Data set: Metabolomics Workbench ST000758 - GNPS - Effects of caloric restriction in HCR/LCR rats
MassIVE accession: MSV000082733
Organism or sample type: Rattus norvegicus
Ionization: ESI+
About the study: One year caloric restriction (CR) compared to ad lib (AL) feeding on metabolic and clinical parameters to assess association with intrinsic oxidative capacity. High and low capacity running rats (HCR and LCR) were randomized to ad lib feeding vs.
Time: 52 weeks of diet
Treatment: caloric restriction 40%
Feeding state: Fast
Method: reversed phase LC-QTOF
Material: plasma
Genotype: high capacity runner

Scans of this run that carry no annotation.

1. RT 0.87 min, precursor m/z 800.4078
strong (>30%): 415.2105 369.1811 432.2385
medium (5-30%): 386.2090 800.4173 313.1188 119.0845 454.1688 281.1386 453.1663
weak (<5%): 135.0802 397.1989

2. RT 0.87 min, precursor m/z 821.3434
strong (>30%): 453.1662 437.1923
medium (5-30%): 407.1808 407.1360

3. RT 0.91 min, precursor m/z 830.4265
strong (>30%): 415.2124 399.1972 830.4258 416.2192
medium (5-30%): 432.2374 119.0848 343.1335 397.2050 281.1379 398.2078
weak (<5%): 414.2225 135.0795 413.8856 813.3970 265.1385 429.2298 449.1356 399.2637

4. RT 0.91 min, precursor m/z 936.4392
strong (>30%): 415.2118 449.1479 936.4418
medium (5-30%): 432.2371 522.2401 616.1765 281.1393 119.0860 505.2079
weak (<5%): 393.0856 919.4220 135.0792

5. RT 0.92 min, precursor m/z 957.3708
strong (>30%): 453.1675
medium (5-30%): 543.1685 957.3849 957.3568
weak (<5%): 487.1063 416.2143

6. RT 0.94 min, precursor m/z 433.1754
strong (>30%): 416.2148 119.0854
medium (5-30%): 120.0883 135.0801 282.1414 281.1388 136.0838 133.0639
weak (<5%): 134.0683 107.0855 415.2116

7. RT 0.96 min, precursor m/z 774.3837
strong (>30%): 415.2107 432.2368
medium (5-30%): 774.3936 163.0750 119.0868 343.1563 454.1690 453.1653 281.1396 360.1734
weak (<5%): 360.1924 135.0797 456.1607

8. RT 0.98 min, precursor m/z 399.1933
strong (>30%): 343.1298 399.1950
medium (5-30%): 287.0673 119.0867 227.0473 175.0145 338.9737 83.0507
weak (<5%): 299.1613 283.1099 199.0732 321.2249 235.1439

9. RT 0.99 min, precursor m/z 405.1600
strong (>30%): 405.1641 349.0950
medium (5-30%): 293.0356 388.1950 133.0647 175.0145 332.1298 337.1825 388.2690 187.1120 388.1750
weak (<5%): 387.2821 227.0479 159.1170 134.0670 105.0707 135.0786 267.1285 106.0729 119.0860 253.1349 388.2382 126.0214 147.1191 323.1841

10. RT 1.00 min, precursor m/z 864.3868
strong (>30%): 449.1476 468.3095 864.3877 343.1521 522.2415 163.0738
medium (5-30%): 360.1840 393.0811 505.1946 505.2268 496.2146 495.2000 415.2111 360.1655 495.2220
weak (<5%): 466.1769 460.2643 450.3055 432.2362

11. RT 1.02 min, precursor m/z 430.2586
strong (>30%): 88.1135 430.2586 413.1960
medium (5-30%): 133.0666 251.1313 413.2439 59.0637 395.1822 369.9930 279.1237 119.0852 111.0506
weak (<5%): 371.2116 279.1163 413.2683 395.1967 395.2557 133.0981 100.1137 119.0916

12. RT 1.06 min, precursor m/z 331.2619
strong (>30%): 314.1474 149.0231 91.0552 150.0266 331.2649 92.0582
medium (5-30%): 206.0871 205.0856 313.2588
weak (<5%): 296.2384 272.1946 247.1672 131.0855 240.0745 313.2296 239.0665 121.0280 122.0384 65.0416 313.1347 295.2291 141.0671 117.0738 166.1301 277.2088

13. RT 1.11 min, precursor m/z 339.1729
strong (>30%): 158.9973 283.1082 98.9765 339.1737 219.0162 227.0466 219.1403 159.0336
medium (5-30%): 129.0715 219.0504 128.0616 278.9509 256.9620 185.1291 177.1685 177.0029 279.0271 227.0594 214.9561 164.1142
weak (<5%): 279.0401

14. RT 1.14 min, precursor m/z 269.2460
strong (>30%): 269.2447
medium (5-30%): 233.2303 57.0669 252.1637 251.2418 123.1131 109.1024 107.0892 121.1005 209.0880 79.0523 69.0774 139.0728 55.0605 98.9878 95.0869
weak (<5%): 81.0734 69.0723 137.1281

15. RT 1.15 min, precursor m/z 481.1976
strong (>30%): 481.1972
medium (5-30%): 361.2024 343.2004 421.2188 184.0714 463.3001 316.9425 185.0793
weak (<5%): 421.1560 343.1795 223.0640 214.9479

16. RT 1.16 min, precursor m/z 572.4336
strong (>30%): 572.4329
medium (5-30%): 449.1491 393.0959 555.4146 415.2521 184.0784
weak (<5%): 555.1824 337.0283 133.0842 274.2786 555.3580 229.2092 89.0585 186.0810 275.2747 262.0414 550.3289 177.1133 393.0677 274.2857 104.1240 185.0716 102.1282 395.0995 89.0635 88.1140 260.9869 221.1163

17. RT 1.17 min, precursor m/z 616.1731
strong (>30%): 616.1744
medium (5-30%): 599.3774 557.1609 496.1631
weak (<5%): 556.2415 442.2405 581.3010 526.2925 336.1889 219.1749 274.2683 339.2858 495.1968 470.2198 572.2645 563.2820 240.1026 59.0640 612.1200 599.4515

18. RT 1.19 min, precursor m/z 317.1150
strong (>30%): 317.1144 256.9664
medium (5-30%): 282.2491 274.9731 264.2418 196.9217 196.9493 300.2611 246.2257 98.9769
weak (<5%): 281.2605 257.0108 81.0735 214.9660 136.9274 300.2446 282.2644 236.2425 129.0909 121.1033 159.1183 152.1552 138.1382 292.9854 98.1027 91.0521 172.9447 69.0727

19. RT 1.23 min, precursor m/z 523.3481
strong (>30%): 523.3470
medium (5-30%): 184.0732 186.0789 185.0773 450.1509 394.0885
weak (<5%): 505.3339 506.3396 187.0803 521.6773 449.1383 338.0241 125.0006 104.1059 504.3043 105.1068 186.1030 86.1017 506.2618 505.2968 467.2719 393.0912 127.0049 506.2221 505.3582

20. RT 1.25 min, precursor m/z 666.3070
strong (>30%): 666.3080 606.2844
medium (5-30%): 520.3417 367.1937 550.2557 184.0737 503.1821
weak (<5%): 547.2064 550.2791 104.1073 282.0355 501.1754 502.3329 568.3214 547.2528 544.3216 423.2305

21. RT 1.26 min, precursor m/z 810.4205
strong (>30%): 397.2011
medium (5-30%): 793.5486 558.2912 793.5162 542.3246 291.2308 750.2214 582.2817 559.2880 104.1082 810.4285
weak (<5%): 414.2347 616.1785 544.3323 263.1297 207.1037 520.3275 119.0883 247.2110 177.1171 704.2803 133.0861 499.2211 575.3142 750.3238 750.2968 543.3326 366.3467

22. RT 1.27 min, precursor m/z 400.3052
strong (>30%): 271.1565 133.0646 383.2831 400.3098 249.1133 233.1191
medium (5-30%): 300.1656 299.1652 199.0784 165.0890 133.0880 121.0640 151.0746 183.1057 383.1920 57.0735 209.1196 88.1146 383.3160 177.1104 382.3298 200.0788 365.2946 89.0601
weak (<5%): 233.1505 383.1754 187.1124 159.1162

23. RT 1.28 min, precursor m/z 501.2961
strong (>30%): 501.2937 59.0626
medium (5-30%): 471.2342 184.0860 484.3491
weak (<5%): 102.1268 59.0884 133.0787

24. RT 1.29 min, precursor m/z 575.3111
strong (>30%): 575.3123
medium (5-30%): 479.1893 526.3334 550.3317 104.1074 516.2795
weak (<5%): 367.1954 184.0723 240.1015 544.3242 516.2615 503.1823 472.2604 343.1950 503.1956

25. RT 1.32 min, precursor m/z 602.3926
strong (>30%): 544.3392
medium (5-30%): 184.0734 602.3915 526.3277
weak (<5%): 104.1082

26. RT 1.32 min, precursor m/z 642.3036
strong (>30%): 642.3078
medium (5-30%): 582.2878 343.1923 526.2618
weak (<5%): 479.1830 104.1068 530.7401 523.2137 625.2535 467.1882 296.0580 544.3389 463.1847 162.9456 612.2941 559.2828 240.0996 361.2005 399.2396 640.4345 236.9831

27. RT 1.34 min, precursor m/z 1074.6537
strong (>30%): 1074.6587
medium (5-30%): 1063.6616 520.3456 544.3344
weak (<5%): 1061.6395 558.2979 542.3521 542.3252 1062.6498 566.3118 544.3535 483.2543 1073.0891 1063.5908 1048.6615 1039.6589 582.2931 542.3107 502.3236 545.3225 545.3412 543.3402 526.3225 520.3215 1062.7004 1061.6609 104.1092

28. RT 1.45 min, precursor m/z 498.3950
strong (>30%): 184.0733 185.0765 186.0778
medium (5-30%): 480.3328 125.0000
weak (<5%): 86.0977 481.3692 327.1999

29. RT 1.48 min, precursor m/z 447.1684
strong (>30%): 447.1711 267.1628 285.1731 327.1861
medium (5-30%): 345.1974 303.1853 387.2420 259.0107 391.1087 147.1165 327.2126 387.1979
weak (<5%): 98.9767 327.2343 268.1614 223.0542 405.2575 177.0308 326.2049 83.0471

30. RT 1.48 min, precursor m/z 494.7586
strong (>30%): 184.0718 476.3121
medium (5-30%): 477.3135 104.1059 125.0022
weak (<5%): 86.0964

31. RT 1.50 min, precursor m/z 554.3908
strong (>30%): 496.3386 184.0727
medium (5-30%): 554.3897
weak (<5%): 478.3278

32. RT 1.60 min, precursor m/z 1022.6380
strong (>30%): 1022.6449
medium (5-30%): 496.3386 518.3149 534.2878 535.2926 498.3550 1005.6346 1013.6398
weak (<5%): 997.6857 962.5073 762.9604 993.6976 960.5007 960.5270 926.5443 534.3441 496.3658 1015.6330 1014.6662 1013.6684 459.2534 1015.6848 962.4810 535.3135 497.3300 104.1059

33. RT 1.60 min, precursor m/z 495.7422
strong (>30%): 184.0736 478.3287
medium (5-30%): 104.1080 313.2740 125.0001
weak (<5%): 86.0972 258.1096 419.2534

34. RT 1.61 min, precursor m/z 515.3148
strong (>30%): 515.3137
medium (5-30%): 478.3266 104.1082 485.7737
weak (<5%): 313.2738 431.1897 478.2582 162.9461 419.1897 449.2007 240.1007 184.0727 475.2129 316.9479 513.6687 419.2574 476.7719 496.3397 295.1919 86.0971 180.9583 296.0579 236.9836 192.9573 456.2378 493.2137 136.9314 375.1605

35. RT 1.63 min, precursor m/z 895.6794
strong (>30%): 895.6721 400.3400
medium (5-30%): 497.3387 496.3308 877.5388
weak (<5%): 518.3248 104.1105

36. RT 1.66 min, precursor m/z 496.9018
strong (>30%): 184.0734 478.3297
medium (5-30%): 104.1078 124.9998 479.3314 313.2739 86.0977
weak (<5%): 185.0761 258.1098 494.7521 166.0626 419.2559

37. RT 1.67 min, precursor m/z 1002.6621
strong (>30%): 1002.6595
medium (5-30%): 991.6722 496.3388
weak (<5%): 518.3242 754.9906 510.3588 999.4287 992.6741 104.1062 184.0716 497.3387 478.3315 910.5321

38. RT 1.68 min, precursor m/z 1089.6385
strong (>30%): 1089.6537 1029.6150
medium (5-30%): 970.5505 991.6763
weak (<5%): 496.3438 940.5283 926.5175 594.3781 991.7177 926.5714 184.0712

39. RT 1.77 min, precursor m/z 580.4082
strong (>30%): 522.3549
medium (5-30%): 580.4070 184.0731 504.3453
weak (<5%): 104.1074

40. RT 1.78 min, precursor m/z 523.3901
strong (>30%): 184.0734 505.3488 185.0764
medium (5-30%): 104.1078 124.9996 105.1104 340.2912 521.6824
weak (<5%): 86.0973 258.1104 446.2759

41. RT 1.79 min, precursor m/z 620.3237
strong (>30%): 620.3239
medium (5-30%): 184.0724 560.2993 504.2769
weak (<5%): 445.2060 104.1066 501.2282 457.2044 475.2073 321.2063 342.3048 522.3567 585.3204 162.9444 560.3387 321.2210 236.9848 441.2094 603.2917 124.9986 343.3122 339.2215

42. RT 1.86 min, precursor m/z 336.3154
strong (>30%): 151.0966 319.2849 336.3149
medium (5-30%): 89.0602 133.0860
weak (<5%): 301.2869

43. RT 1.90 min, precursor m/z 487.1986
strong (>30%): 487.2013
medium (5-30%): 428.2889 219.0535 353.1273
weak (<5%): 384.2559 157.0607 104.1085 428.3288 367.1267 470.2517 470.2885 406.3958 143.1268 88.1143

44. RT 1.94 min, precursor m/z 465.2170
strong (>30%): 235.1474 331.1455 220.1241
medium (5-30%): 237.1619 313.1390 197.0751 299.1201 119.0845 223.1478
weak (<5%): 167.0568 281.1048 213.0540 259.0127 281.1360 205.1021 234.1376 211.0524 222.1386 281.1154 225.0614 131.0856 236.1630 405.2881 221.1301 207.1147 195.1216

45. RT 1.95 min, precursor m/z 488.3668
strong (>30%): 488.3694 429.2947
medium (5-30%): 385.2668 415.2143 305.2990
weak (<5%): 369.2090 220.0542 471.3139 471.2630 104.1077 131.0077 471.2266 471.2764 453.3901 447.3011 354.1346

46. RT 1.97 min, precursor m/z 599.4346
strong (>30%): 319.1944 599.4352
medium (5-30%): 337.2067 526.2891 512.3590 219.1744 364.1880
weak (<5%): 470.2311 458.7558 435.1705 511.3551 479.1649 459.2567 346.1738 526.3154 184.0727

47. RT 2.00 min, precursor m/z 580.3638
strong (>30%): 580.3556
medium (5-30%): 184.0724 522.3563
weak (<5%): 504.3543 104.1087 461.2398 86.0974 440.2872 520.2986 435.1617 497.7650 125.0023 522.3285 521.2505

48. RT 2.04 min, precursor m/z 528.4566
strong (>30%): 329.2084 328.2059 511.4131 327.2030
medium (5-30%): 133.0863 469.2729 89.0602 511.1906 134.0888 177.1125 455.1302 178.1150 135.0897
weak (<5%): 90.0640 179.1186 104.1068 284.1814 472.1078 240.1542 222.1384 285.1851 239.1509 223.1450

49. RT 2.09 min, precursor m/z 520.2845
strong (>30%): 503.2549 447.1936
medium (5-30%): 313.1202 520.2842 184.0740 433.1503
weak (<5%): 502.3265 171.1161 369.1824 283.1097 227.0460 257.0550 175.0126

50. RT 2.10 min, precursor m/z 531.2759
strong (>30%): 531.2734 119.0860
medium (5-30%): 133.0649 397.2011 411.1798
weak (<5%): 307.1172 263.1281 472.2864 235.1489 243.1010 279.1221 261.1128

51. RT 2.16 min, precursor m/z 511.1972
strong (>30%): 511.1987 455.1371
medium (5-30%): 184.0734 493.3474 185.0776 473.1485 104.1089
weak (<5%): 453.6655
